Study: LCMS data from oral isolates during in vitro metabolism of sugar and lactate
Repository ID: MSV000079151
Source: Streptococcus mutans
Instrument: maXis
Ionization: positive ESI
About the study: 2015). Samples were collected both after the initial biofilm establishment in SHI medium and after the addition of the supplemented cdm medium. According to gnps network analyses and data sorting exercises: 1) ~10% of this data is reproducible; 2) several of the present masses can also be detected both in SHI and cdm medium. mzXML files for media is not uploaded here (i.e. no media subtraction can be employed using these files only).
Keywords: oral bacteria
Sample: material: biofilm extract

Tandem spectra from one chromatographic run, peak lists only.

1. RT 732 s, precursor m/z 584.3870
565.5372:57 564.5342:50 379.2227:34 308.2947:46 300.2890:76 283.2802:32 282.2802:100 282.2483:32 268.2312:32 135.0028:37

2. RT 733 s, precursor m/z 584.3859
584.3807:100 582.4192:34 581.4156:49 564.5317:59 364.9197:16 300.2878:67 283.2741:19 282.2800:77 264.2661:19 149.0620:18

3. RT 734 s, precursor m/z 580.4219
580.4162:100 578.3441:8 578.2966:7 564.5359:14 391.0760:8 300.2896:24 295.8055:7 283.2841:8 282.2801:26 190.0508:7

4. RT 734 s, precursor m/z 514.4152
514.4109:100 511.3610:10 355.3206:12 354.3144:31 255.1706:14 244.9806:10 214.1392:12 213.2411:15 212.2368:85 136.1084:11

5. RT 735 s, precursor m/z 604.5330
602.4550:72 562.3185:43 548.7252:43 469.9327:47 423.8628:55 370.8289:43 323.2573:78 312.3334:51 232.0696:45 228.2313:100

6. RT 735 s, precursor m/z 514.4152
514.4103:100 497.4054:10 477.3246:10 475.3140:18 450.0519:10 326.3197:10 213.2393:22 212.2377:57 212.1433:13 95.0889:11

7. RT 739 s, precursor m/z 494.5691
494.5624:100 492.5376:6 492.4802:5 449.3390:4 428.8806:4 379.9753:4 311.2513:8 310.3040:4 241.1089:5 199.1286:5

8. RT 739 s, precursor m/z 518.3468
518.3417:100 516.4108:14 477.3352:15 472.9189:11 405.8903:10 336.9239:9 315.0019:8 283.2568:15 244.9747:8 212.2363:15

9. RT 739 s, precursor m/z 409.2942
398.3398:15 389.2486:14 319.2618:19 265.2718:24 264.2671:37 262.2548:19 203.0003:14 184.0729:100 142.9592:14 124.9984:15

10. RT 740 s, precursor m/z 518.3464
518.3445:100 516.3998:10 515.4188:35 515.3873:14 475.3458:10 455.8635:10 239.0953:12 226.9445:17 213.2428:21 212.2486:17

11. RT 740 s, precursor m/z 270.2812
270.2803:100 226.9594:10 215.1835:9 187.1541:10 175.1527:9 169.0619:10 159.1168:9 135.0017:11 119.0886:16 109.1090:13

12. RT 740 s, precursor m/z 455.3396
455.3337:100 453.5295:12 453.3059:13 453.1989:12 413.8194:13 394.1920:11 380.1733:12 254.0850:12 233.1291:12 173.0809:13

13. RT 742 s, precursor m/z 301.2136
301.2094:100 299.1355:9 258.2523:40 257.2513:9 254.1833:9 243.1777:11 239.2368:9 231.0916:9 172.1396:10 122.1055:10

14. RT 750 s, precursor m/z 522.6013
522.5951:100 506.2874:3 501.2773:2 484.2298:3 340.9359:3 270.3167:4 270.2806:2 219.0249:3 197.0112:3 135.0040:2

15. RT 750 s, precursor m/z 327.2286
327.2284:100 325.1598:10 311.2339:10 305.2208:13 286.3082:16 285.2837:11 284.2691:11 215.1806:10 201.1840:11 129.0904:11

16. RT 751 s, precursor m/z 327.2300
327.2302:100 325.2173:11 322.2666:12 314.1830:12 312.2950:11 294.2268:13 286.3100:14 169.1965:11 149.1327:11 127.1060:12

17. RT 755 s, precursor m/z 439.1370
439.1310:29 418.8386:11 401.2648:15 401.1833:24 400.1919:15 399.1918:77 310.3151:20 273.0609:12 172.1166:100 116.0508:27

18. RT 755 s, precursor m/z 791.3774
789.6678:3 788.6143:2 418.1655:5 417.1619:16 416.1721:22 415.1672:100 411.2497:3 184.0730:20 172.1153:24 116.0529:6

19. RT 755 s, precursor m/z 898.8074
896.7311:6 640.5945:5 524.6028:20 523.5962:68 523.3030:4 522.5955:100 411.2003:5 400.1862:7 335.8582:5 172.1135:11

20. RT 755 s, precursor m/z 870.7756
867.6790:5 693.0604:5 496.5721:8 496.3342:9 495.5702:36 494.5655:100 491.3035:6 401.1931:8 399.1920:6 172.1143:14

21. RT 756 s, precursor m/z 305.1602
305.1572:100 303.1935:8 303.1449:6 258.8720:6 218.8922:6 212.2362:7 205.0897:5 204.0874:5 149.1326:5 149.0209:6

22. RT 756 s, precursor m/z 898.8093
895.6316:17 618.2217:12 617.5125:14 524.6003:16 523.5963:69 522.5997:100 226.9514:23 218.1097:16 172.1182:20 150.1266:13

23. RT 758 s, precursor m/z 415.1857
415.1885:100 341.7743:2 264.2713:3 211.0939:2 204.0892:2 174.1120:2 172.1156:29 150.0943:2 117.0592:3 116.0537:9

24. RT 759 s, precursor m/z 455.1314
452.5193:27 417.1934:15 415.1892:100 352.0912:12 204.0886:14 199.1511:11 193.1889:10 172.1108:13 156.1413:11 116.0532:16

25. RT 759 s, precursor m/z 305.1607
305.1580:100 303.2872:5 303.2629:3 303.2386:4 303.1520:5 288.1750:6 240.1889:4 184.8903:6 162.9085:6 147.1199:3

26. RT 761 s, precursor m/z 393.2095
393.2117:24 204.0873:48 185.0770:19 184.0707:42 174.1162:15 173.1171:29 172.1162:100 156.1406:14 128.1604:16 116.0521:20

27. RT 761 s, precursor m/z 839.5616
837.6776:19 836.6705:22 835.6636:32 652.6001:19 448.3553:22 447.3555:100 416.1912:14 415.1853:76 184.0742:22 172.1150:25

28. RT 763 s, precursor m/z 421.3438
421.3404:100 419.2658:7 400.0861:9 382.0738:17 365.2967:8 362.2790:6 254.2465:17 234.0340:8 184.0749:9 135.0053:6

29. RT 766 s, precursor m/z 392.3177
392.3125:100 390.2975:7 371.2621:7 362.2561:8 264.2664:13 184.0730:8 172.1182:8 166.0503:7 143.0638:8 96.0832:10

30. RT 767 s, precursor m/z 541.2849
541.2798:100 539.5389:7 539.3512:7 538.6702:7 492.5601:6 473.8026:6 283.3017:7 269.2256:6 200.9543:6 185.1394:6

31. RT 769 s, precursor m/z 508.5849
508.5792:100 506.4939:21 331.1592:17 295.1086:16 287.2470:16 282.3116:15 270.3268:17 256.2532:15 179.9902:16 133.0826:15

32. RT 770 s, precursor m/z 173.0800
173.0779:100 171.0865:12 161.0748:7 160.0938:8 159.0881:11

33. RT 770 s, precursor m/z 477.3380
477.3325:100 475.3213:63 445.8071:17 435.3182:15 340.9619:15 324.1704:15 184.8932:13 155.9634:13 149.0570:26 102.0651:14

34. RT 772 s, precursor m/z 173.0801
173.0788:100 159.0931:8 156.0379:9 153.1305:6 145.0730:11 125.1304:8

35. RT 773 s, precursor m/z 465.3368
463.3318:82 448.4619:100 422.9810:79 378.2923:73 296.2374:85 204.1673:89 200.9471:70 184.0793:100 183.1870:75 166.1222:92

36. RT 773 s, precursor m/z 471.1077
471.1020:100 468.3209:11 455.2984:10 355.3502:11 286.0318:13 255.2092:12 173.1201:11 172.1140:44 166.9749:15 116.0528:18

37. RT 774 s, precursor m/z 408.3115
408.3057:20 265.2674:9 264.2686:17 205.0898:6 204.0876:31 184.0738:31 173.1174:13 172.1158:100 124.9982:6 116.0520:23

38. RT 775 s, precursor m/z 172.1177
153.0862:100 116.0514:37

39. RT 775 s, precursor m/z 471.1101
471.1032:100 469.3639:14 433.1682:28 432.1646:14 431.1655:89 336.9242:13 227.0751:25 200.9471:25 172.1161:54 116.0533:28

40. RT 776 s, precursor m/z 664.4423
664.4366:100 662.5859:9 662.4520:8 661.5924:11 623.3298:8 596.3354:8 486.8658:9 463.8919:7 311.2833:8 257.9414:9

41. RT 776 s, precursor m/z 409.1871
264.2670:3 205.0899:5 204.0877:29 184.0748:4 174.1105:4 173.1178:9 172.1159:100 128.1439:4 116.0536:14

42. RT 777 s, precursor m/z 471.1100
471.1086:100 469.4635:13 469.3355:15 432.1626:14 431.1694:43 265.9628:13 226.9534:14 173.1198:19 172.1181:38 116.0515:17

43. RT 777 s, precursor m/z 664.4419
664.4434:100 662.6539:16 662.4985:16 646.7524:14 646.6206:15 620.3398:15 264.2646:24 205.0981:14 200.9485:16 158.9695:14

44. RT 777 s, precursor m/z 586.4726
586.4742:93 584.5223:7 584.3747:5 405.8173:5 315.0060:5 285.2988:22 284.2982:100 258.2802:5 102.0906:6 88.0769:6

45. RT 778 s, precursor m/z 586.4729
586.4747:65 426.3839:3 286.3012:3 285.3044:22 284.2982:100 270.9832:3 212.1114:3 139.0311:3 136.0089:3 102.0918:4

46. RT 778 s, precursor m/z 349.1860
349.1881:100 347.3009:7 305.1516:7 271.2486:8 264.2712:17 184.0770:8 164.1423:7 121.0975:7 111.1215:7 111.0775:7

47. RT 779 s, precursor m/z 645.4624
645.4665:47 643.9257:19 643.4349:19 642.9304:33 642.6036:9 642.4322:48 575.8806:9 201.2094:9 200.2029:100 179.0013:9

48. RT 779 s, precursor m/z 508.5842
508.5883:100 506.4594:12 506.2341:15 471.1141:17 381.3377:9 309.2747:8 228.1632:9 173.8799:8 155.1064:9 119.0845:9

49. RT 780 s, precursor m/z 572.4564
572.4506:100 570.5106:9 539.8438:11 512.2759:9 505.4477:10 382.3145:13 265.9549:10 258.2692:9 257.2675:20 256.2636:91

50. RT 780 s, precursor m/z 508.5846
508.5818:100 506.4749:23 506.2233:67 471.1059:27 315.0055:14 298.0385:15 173.9985:17 172.9900:22 137.0662:14 116.0605:14

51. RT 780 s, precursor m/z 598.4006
598.3982:100 596.5693:5 595.4606:6 427.2469:9 336.9423:6 298.2527:11 195.8007:6 172.1292:6 172.1109:5 156.1744:14

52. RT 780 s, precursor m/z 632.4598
632.4556:71 630.4877:18 618.6095:12 599.4057:10 598.9036:31 598.3985:23 299.2044:14 257.2693:27 256.2622:100 150.1272:44

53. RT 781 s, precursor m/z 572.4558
572.4489:97 530.1997:13 439.1628:11 438.3207:8 257.2641:23 256.2623:100 235.1221:8 215.0287:9 205.1952:9 102.0922:15

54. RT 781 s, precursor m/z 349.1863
349.1818:100 347.2818:5 347.1631:6 264.2660:5 262.2516:6 184.1036:7 184.0770:17 175.1554:5 167.9895:6 166.0632:6

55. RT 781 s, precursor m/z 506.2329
506.2280:100 504.4406:85 504.3595:46 503.4607:31 464.3584:35 304.0813:28 299.2077:34 285.3272:27 242.2784:36 156.1397:29

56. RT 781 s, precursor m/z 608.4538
608.4473:100 606.8768:19 606.5835:15 576.8859:18 576.3847:30 484.3347:12 408.3156:12 336.9197:18 287.1555:16 183.1866:12

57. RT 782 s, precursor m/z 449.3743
449.3704:100 447.3592:14 447.3533:15 441.3089:9 350.2997:8 183.0788:9 175.9543:11 169.9911:8 168.9954:12 167.9942:40

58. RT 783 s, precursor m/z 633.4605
633.4575:59 631.5013:29 631.2875:17 598.3997:14 329.2438:34 257.2629:20 256.2638:100 212.2332:12 173.0755:29 150.1302:17

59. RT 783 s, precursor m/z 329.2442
329.2434:100 327.2248:19 312.1190:12 287.2836:11 286.2778:28 286.1782:11 271.2289:14 192.1805:14 184.8847:11 177.1205:11

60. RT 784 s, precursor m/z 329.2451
329.2425:100 314.3628:10 311.1494:11 298.1655:10 287.2769:23 286.3171:10 286.2838:22 285.2784:11 213.2406:11 107.0812:10
